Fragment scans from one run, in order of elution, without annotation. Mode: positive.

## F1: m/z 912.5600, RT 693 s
71.074:0.02
86.097:0.20
91.929:0.05
125.000:0.11
184.074:1.00
185.077:0.06
854.506:0.03
912.557:0.05

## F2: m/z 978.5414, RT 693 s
71.074:0.02
86.097:0.21
104.108:0.02
125.000:0.14
184.074:1.00
185.077:0.06
919.588:0.03
920.578:0.12
921.571:0.03
978.548:0.10

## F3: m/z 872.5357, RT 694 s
86.097:0.24
91.932:0.06
104.108:0.03
125.000:0.11
146.982:0.10
184.074:1.00
185.077:0.03
653.510:0.03
804.550:0.05
805.559:0.03
872.537:0.13

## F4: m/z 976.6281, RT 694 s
86.097:0.22
91.928:0.02
125.000:0.13
184.074:1.00
185.077:0.04
918.578:0.20
919.579:0.08

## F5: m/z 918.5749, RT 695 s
86.097:0.19
125.000:0.11
184.074:1.00
185.077:0.04
918.578:0.14

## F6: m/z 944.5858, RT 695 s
86.097:0.20
125.000:0.11
184.074:1.00
185.077:0.04
944.588:0.14

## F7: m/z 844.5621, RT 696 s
60.082:0.04
86.097:0.23
91.930:0.04
125.000:0.10
184.074:1.00
185.077:0.06
844.564:0.14

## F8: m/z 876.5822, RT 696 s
86.097:0.20
104.107:0.02
125.000:0.11
184.074:1.00
185.078:0.06
808.584:0.04

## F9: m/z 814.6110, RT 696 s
59.061:0.03
60.081:0.03
86.097:0.18
125.000:0.10
184.074:1.00
185.077:0.04
756.555:0.11
757.552:0.04

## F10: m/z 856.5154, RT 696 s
60.082:0.03
86.097:0.17
91.929:0.04
104.108:0.02
125.000:0.09
184.074:1.00
185.077:0.10

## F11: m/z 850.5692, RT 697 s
60.082:0.03
86.097:0.19
125.000:0.10
184.074:1.00
185.077:0.05
850.572:0.10

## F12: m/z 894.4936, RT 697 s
86.097:0.17
91.933:0.04
125.000:0.10
184.074:1.00
185.077:0.04
894.495:0.14

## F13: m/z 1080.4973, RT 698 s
86.097:0.27
98.984:0.04
104.108:0.02
125.000:0.18
184.074:1.00
185.077:0.08
1080.506:0.24

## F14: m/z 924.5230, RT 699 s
86.097:0.22
91.932:0.05
125.000:0.15
184.074:1.00
185.077:0.09

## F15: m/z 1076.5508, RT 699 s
86.097:0.26
91.932:0.02
125.000:0.12
184.074:1.00
185.077:0.06
1076.548:0.24

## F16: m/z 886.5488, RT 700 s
86.097:0.21
91.933:0.02
125.000:0.10
184.074:1.00
185.077:0.04
198.089:0.06
886.550:0.16

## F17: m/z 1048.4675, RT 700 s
86.097:0.32
91.929:0.03
98.984:0.03
125.000:0.17
139.016:0.02
184.074:1.00
185.077:0.07
198.089:0.05
1048.474:0.40

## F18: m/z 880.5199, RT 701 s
86.097:0.23
91.931:0.12
125.000:0.12
184.074:1.00
185.077:0.07
880.528:0.06

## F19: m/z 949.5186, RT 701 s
86.097:0.21
125.000:0.14
184.074:1.00
185.077:0.08
186.078:0.02
876.570:0.02

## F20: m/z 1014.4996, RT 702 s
71.074:0.02
86.097:0.22
98.985:0.03
125.000:0.13
184.074:1.00
185.077:0.07

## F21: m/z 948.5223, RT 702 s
71.074:0.02
86.097:0.23
91.932:0.03
125.000:0.12
184.074:1.00
185.077:0.08

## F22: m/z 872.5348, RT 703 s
71.074:0.02
86.097:0.21
104.107:0.02
125.000:0.11
146.982:0.04
184.074:1.00
185.077:0.02
804.552:0.03
872.540:0.13

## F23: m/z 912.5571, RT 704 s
86.097:0.23
91.931:0.05
125.000:0.12
184.074:1.00
185.077:0.06
912.565:0.08

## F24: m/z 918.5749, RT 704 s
86.097:0.20
125.000:0.11
184.074:1.00
185.078:0.03
918.578:0.16

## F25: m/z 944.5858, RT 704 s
86.097:0.20
125.000:0.10
184.074:1.00
185.077:0.04
908.612:0.03
944.587:0.12

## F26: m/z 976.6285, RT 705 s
86.097:0.21
91.930:0.05
125.000:0.09
184.074:1.00
185.077:0.05
918.575:0.17
919.580:0.07

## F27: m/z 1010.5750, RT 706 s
71.073:0.02
86.097:0.24
91.930:0.02
98.984:0.02
125.000:0.15
184.074:1.00
185.077:0.04
974.589:0.02
1010.582:0.18

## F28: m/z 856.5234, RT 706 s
60.082:0.05
86.097:0.22
91.929:0.05
125.000:0.13
184.074:1.00
185.077:0.08
186.079:0.02
784.579:0.03
856.522:0.03

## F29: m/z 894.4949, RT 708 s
71.074:0.02
86.097:0.25
91.928:0.04
91.934:0.06
125.000:0.13
184.074:1.00
185.077:0.06
894.498:0.14

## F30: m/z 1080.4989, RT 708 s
86.097:0.22
91.928:0.04
91.935:0.02
125.000:0.17
184.074:1.00
185.077:0.05
1080.501:0.25

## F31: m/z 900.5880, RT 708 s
86.097:0.19
125.000:0.10
184.074:1.00
185.077:0.05
900.586:0.07

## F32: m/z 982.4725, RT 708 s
86.097:0.25
125.000:0.14
184.074:1.00
185.077:0.08
198.089:0.05

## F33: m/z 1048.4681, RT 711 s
86.097:0.34
91.931:0.07
125.000:0.14
184.074:1.00
185.077:0.03
198.090:0.08
1048.473:0.37

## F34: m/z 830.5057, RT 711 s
60.082:0.04
86.097:0.20
87.100:0.02
125.000:0.10
184.074:1.00
185.077:0.09
186.078:0.02
830.498:0.06

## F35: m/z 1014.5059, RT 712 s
71.074:0.03
86.097:0.21
98.985:0.02
125.000:0.13
184.074:1.00
185.077:0.05
978.532:0.03
1014.513:0.13

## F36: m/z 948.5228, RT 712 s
86.097:0.21
91.932:0.03
125.000:0.13
184.074:1.00
185.078:0.08
948.522:0.06

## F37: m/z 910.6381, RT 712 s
86.097:0.20
91.929:0.04
125.000:0.11
184.074:1.00
185.077:0.05
784.583:0.05
816.615:0.04
852.580:0.03

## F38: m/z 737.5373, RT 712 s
59.061:0.02
73.029:0.02
86.097:0.14
91.932:0.10
104.107:0.03
125.000:0.06
184.074:1.00
185.078:0.02
280.265:0.02
554.469:0.11
737.531:0.11

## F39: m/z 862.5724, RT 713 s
60.082:0.02
86.097:0.18
125.000:0.11
184.074:1.00
185.077:0.06
862.576:0.06

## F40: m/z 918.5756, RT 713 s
86.097:0.19
125.000:0.11
184.074:1.00
185.077:0.03
918.578:0.15

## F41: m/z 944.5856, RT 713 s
71.074:0.02
86.097:0.21
125.000:0.13
184.074:1.00
185.077:0.04
876.590:0.02
908.621:0.04
944.586:0.10

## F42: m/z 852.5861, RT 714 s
60.082:0.03
86.097:0.17
125.000:0.10
184.074:1.00
185.077:0.04
784.586:0.06
785.584:0.02
816.613:0.03
852.578:0.02

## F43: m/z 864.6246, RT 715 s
60.082:0.04
86.097:0.16
125.000:0.10
184.074:1.00
185.078:0.03
806.571:0.12
807.576:0.05

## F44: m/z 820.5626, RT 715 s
60.082:0.04
86.097:0.21
91.932:0.08
125.001:0.11
184.074:1.00
185.077:0.03
820.560:0.15

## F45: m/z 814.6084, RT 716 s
59.061:0.02
60.082:0.03
86.097:0.16
125.000:0.08
184.074:1.00
185.077:0.04
756.555:0.15
757.559:0.06

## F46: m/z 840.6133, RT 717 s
60.082:0.04
86.097:0.22
125.000:0.11
184.074:1.00
185.077:0.05
198.089:0.03
782.571:0.10
783.575:0.03

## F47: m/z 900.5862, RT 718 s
86.097:0.19
91.929:0.02
125.000:0.12
184.074:1.00
185.077:0.05
900.596:0.04

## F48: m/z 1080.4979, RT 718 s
86.097:0.23
98.985:0.03
125.000:0.16
184.074:1.00
185.078:0.05
1080.497:0.24

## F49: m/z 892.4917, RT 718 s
86.097:0.24
91.932:0.03
125.000:0.13
184.074:1.00
185.077:0.07
892.494:0.11

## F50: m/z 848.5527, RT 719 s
71.074:0.02
86.097:0.39
91.929:0.06
125.000:0.10
146.982:0.23
184.074:1.00
185.077:0.06
629.513:0.20
630.513:0.06
789.480:0.08
848.557:0.29

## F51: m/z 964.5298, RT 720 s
71.074:0.02
86.097:0.32
91.931:0.03
125.000:0.12
146.981:0.11
184.074:1.00
645.487:0.07
709.535:0.02
828.555:0.15
829.552:0.03
964.543:0.20

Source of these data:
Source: Homo sapiens
Instrument: Q-Exactive
Preparation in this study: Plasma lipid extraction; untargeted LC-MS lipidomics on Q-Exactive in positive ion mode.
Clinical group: early-stage lung cancer
Material: plasma
Method: positive mode LC-MS, Q-Exactive
Data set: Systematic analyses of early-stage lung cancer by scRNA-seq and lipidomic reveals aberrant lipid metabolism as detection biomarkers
